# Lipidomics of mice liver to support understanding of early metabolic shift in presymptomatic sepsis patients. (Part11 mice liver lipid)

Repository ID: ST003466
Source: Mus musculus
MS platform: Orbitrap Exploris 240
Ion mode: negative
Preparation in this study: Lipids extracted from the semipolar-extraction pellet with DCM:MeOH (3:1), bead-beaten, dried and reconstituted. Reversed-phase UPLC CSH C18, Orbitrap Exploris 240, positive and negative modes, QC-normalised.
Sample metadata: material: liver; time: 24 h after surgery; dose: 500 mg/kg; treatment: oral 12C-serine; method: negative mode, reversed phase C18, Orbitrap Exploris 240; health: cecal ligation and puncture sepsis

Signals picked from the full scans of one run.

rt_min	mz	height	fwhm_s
5.53	957.441	8.4e4	5
5.53	1129.398	7.4e4	6
5.53	489.829	6.4e4	6
5.53	365.883	6.2e4	7
5.53	220.845	6.1e4	5
5.53	252.927	5.5e4	7
5.54	743.139	1.2e5	5
5.54	1113.422	6.0e4	5
5.54	1023.469	5.5e4	7
5.54	985.461	5.3e4	7
5.55	1072.439	7.3e4	7
5.56	790.502	5.4e4	7
5.56	410.898	5.3e4	3
5.57	219.950	5.0e4	21
5.59	867.454	1.1e5	9
5.59	794.450	9.1e4	5
5.59	834.460	5.8e4	6
5.59	265.850	5.7e4	16
5.61	207.837	2.4e5	6
5.61	934.437	1.4e5	11
5.61	872.467	1.3e5	11
5.61	219.892	5.1e4	7
5.62	231.871	5.1e4	6
5.63	866.450	2.1e5	11
5.63	602.482	6.7e4	7
5.64	1010.534	2.0e5	7
5.64	1072.506	1.8e5	7
5.64	565.281	1.4e5	22
5.64	865.534	1.3e5	8
5.64	1140.493	8.1e4	6
5.64	277.184	6.9e4	11
5.64	1202.462	6.5e4	8
5.64	300.013	6.1e4	11
5.64	296.882	5.9e4	7
5.64	326.188	5.5e4	22
5.65	1019.507	1.8e5	7
5.65	932.519	1.1e5	6
5.65	203.074	1.0e5	7
5.65	1134.477	8.8e4	8
5.65	935.441	7.8e4	13
